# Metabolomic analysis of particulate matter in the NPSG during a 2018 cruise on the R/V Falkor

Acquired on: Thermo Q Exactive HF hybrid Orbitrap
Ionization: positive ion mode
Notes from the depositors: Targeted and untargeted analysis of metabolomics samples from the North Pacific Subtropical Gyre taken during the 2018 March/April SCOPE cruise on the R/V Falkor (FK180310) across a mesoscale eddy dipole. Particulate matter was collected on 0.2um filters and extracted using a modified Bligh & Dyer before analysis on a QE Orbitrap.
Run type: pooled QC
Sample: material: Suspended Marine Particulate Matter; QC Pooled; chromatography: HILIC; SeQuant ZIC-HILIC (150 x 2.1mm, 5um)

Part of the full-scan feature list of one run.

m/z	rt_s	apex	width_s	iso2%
486.865	8	6.7e6	6	-
552.811	8	6.7e6	6	-
548.865	8	6.4e6	6	-
508.847	8	4.2e6	6	-
530.830	8	3.0e6	6	-
658.775	8	2.6e6	5	-
590.856	8	1.6e6	5	-
420.867	8	1.6e6	6	-
559.856	8	1.1e6	5	-
541.819	8	1.1e6	5	-
581.838	8	1.0e6	5	-
539.847	8	9.7e5	5	-
764.739	8	9.4e5	5	-
131.118	8	8.8e5	53	-
550.838	8	7.7e5	5	-
698.765	8	7.3e5	5	-
497.856	8	6.7e5	5	-
528.856	8	6.6e5	5	-
561.829	8	6.1e5	5	-
466.841	8	6.0e5	3	-
332.869	8	4.5e5	17	-
398.841	8	4.3e5	11	-
517.866	8	4.1e5	5	-
519.839	8	4.0e5	6	-
128.954	9	2.2e8	43	1
234.918	9	6.1e7	30	1
274.910	9	5.2e7	26	2
340.882	9	2.8e7	19	2
168.946	9	2.8e7	41	-
62.982	9	2.5e7	53	-
380.874	9	1.8e7	14	-
318.900	9	1.3e7	25	-
296.918	9	8.9e6	30	3
526.883	9	5.9e6	16	-
464.883	9	5.8e6	16	-
570.847	9	5.6e6	6	-
380.900	9	5.4e6	20	-
592.829	9	3.2e6	6	-
212.936	9	3.0e6	31	-
208.939	9	3.0e6	37	-
252.928	9	2.8e6	21	-
314.903	9	2.4e6	28	-
592.802	9	1.9e6	6	-
358.919	9	1.7e6	32	-
358.893	9	1.5e6	15	-
341.104	9	1.0e6	52	-
80.050	9	6.5e5	15	-
354.895	9	6.2e5	6	-
292.876	9	6.1e5	21	-
346.222	9	4.0e5	54	-
262.165	9	3.6e5	118	-
296.046	10	9.1e6	60	-
269.035	10	1.2e6	54	-
306.191	10	6.3e5	73	-
276.181	10	5.4e5	42	-
350.217	10	5.4e5	47	-
362.217	10	5.3e5	82	-
334.222	10	4.4e5	54	-
294.191	10	4.1e5	47	-
122.097	11	5.1e6	578	-
100.076	11	1.1e6	23	-
290.196	11	4.5e5	47	-
62.061	13	1.2e6	6	-
297.050	13	3.9e5	54	-
348.238	13	3.6e5	53	-
169.980	17	5.3e5	40	-
408.259	17	4.5e5	33	-
184.920	17	3.4e5	45	-
290.884	18	6.6e5	33	-
250.892	19	8.4e5	45	-
356.856	19	3.9e5	32	-
105.043	20	4.3e5	25	-
135.102	20	4.1e5	165	-
144.928	25	1.8e6	56	-
94.046	28	1.0e6	16	-
123.100	28	5.1e5	313	-
76.040	29	4.7e5	31	-
94.046	37	1.0e6	8	-
83.061	50	1.9e6	519	-
348.202	93	5.6e5	9	-
304.176	93	5.5e5	13	-
118.065	99	6.3e5	528	-
113.060	100	6.9e5	27	-
198.185	106	4.9e5	10	-
109.102	106	4.9e5	445	-
196.170	106	4.0e5	9	-
432.281	106	3.8e5	6	-
172.133	106	3.7e5	22	-
388.254	108	6.4e5	7	-
184.170	108	4.6e5	22	-
226.180	109	6.5e5	6	-
244.191	109	4.5e5	7	-
344.228	110	9.9e5	6	-
300.202	114	9.3e5	7	-
283.175	114	5.1e5	7	-
100.076	116	1.2e6	310	-
239.149	117	1.1e6	7	-
256.176	117	4.6e5	6	-
188.958	118	3.8e5	7	-
190.957	118	3.5e5	7	-
397.912	118	3.4e5	7	-
399.912	118	3.6e5	7	-
195.123	121	2.1e6	5	-
217.105	121	4.1e5	5	-
183.102	122	5.4e5	450	-
138.091	123	5.0e6	132	-
202.180	124	4.6e5	131	-
152.071	127	1.5e6	21	-
120.973	128	1.4e6	23	15
124.041	128	6.3e5	56	-
124.087	128	5.6e5	483	-
168.123	130	3.6e5	22	-
151.097	130	9.3e5	22	-
124.076	135	3.7e5	156	-
182.118	139	6.1e5	30	-
123.056	149	6.2e5	22	-
144.982	180	3.1e6	129	48
233.915	180	3.7e5	18	-
353.936	181	9.1e5	56	-
139.050	189	5.0e5	19	-
171.084	190	2.2e6	16	-
153.074	190	1.5e6	16	-
121.040	190	6.5e5	21	-
124.040	194	9.4e5	19	-
150.113	195	5.8e5	22	-
268.104	212	1.6e6	17	-
273.089	212	5.9e5	16	-
139.075	221	4.8e5	479	-
138.056	230	2.8e7	16	-
136.062	230	3.7e6	16	-
137.059	230	4.5e5	15	-
388.036	231	3.8e5	15	-
139.053	231	3.6e5	15	-
181.102	249	3.6e5	17	-
139.058	256	1.6e6	16	-
166.086	262	3.4e5	27	-
154.053	263	6.7e5	14	-
123.081	269	2.3e6	472	-
137.046	288	1.2e6	18	-
61.040	288	8.1e5	232	-
159.028	288	3.5e5	20	-
112.051	289	8.4e5	19	-
144.102	300	3.0e6	18	-
132.102	304	5.1e6	21	-
157.097	309	6.9e5	21	-
151.144	310	5.7e6	12	-
76.076	311	7.2e7	19	-
77.080	311	2.5e6	19	-
130.159	312	7.6e5	21	-
401.125	313	3.3e6	14	-
162.113	316	5.4e5	25	-
138.056	317	1.0e6	4	-
87.092	317	8.1e5	4	-
326.056	317	7.6e5	21	-
272.970	317	7.3e5	382	-
144.928	317	5.7e5	4	-
384.109	317	4.9e5	15	-
111.092	317	4.5e5	4	-
92.037	319	1.1e6	496	-
127.073	321	1.3e6	16	-
139.030	324	5.7e5	15	-
117.049	325	6.1e6	15	-
112.051	325	1.1e6	15	-
97.065	325	1.1e6	461	-
111.081	325	9.0e5	306	-
115.076	326	5.8e5	453	-
90.092	328	1.3e6	15	-
179.005	330	1.4e6	20	-
181.012	331	3.2e7	21	-
180.008	331	6.9e5	21	-
123.100	335	4.8e5	260	-
211.133	335	3.6e5	452	-
95.086	336	6.0e5	298	-
204.123	336	6.0e5	29	-
121.101	337	4.9e5	452	-
338.342	339	8.6e5	377	-
141.066	339	7.5e5	19	-
227.128	339	4.7e5	439	-
318.191	339	4.2e5	451	-
334.186	339	4.1e5	434	-
193.155	339	3.5e5	16	-
336.202	340	4.4e5	471	-
140.068	343	6.3e5	18	-
355.935	343	4.3e5	186	-
118.086	344	1.9e8	20	-
61.040	344	7.4e5	5	-
124.100	345	2.2e7	20	-
119.084	345	7.2e5	19	-
123.097	345	5.7e5	19	-
100.076	351	1.0e6	191	-
137.046	352	3.7e5	21	-
153.077	357	7.6e5	23	-
137.096	359	4.7e5	470	-
160.097	371	1.3e6	19	-
347.145	371	3.4e5	21	-
138.055	377	1.0e7	20	-
169.086	383	9.5e5	439	-
111.081	383	8.8e5	171	-
153.091	383	3.5e5	454	-
76.076	390	6.1e6	4	-
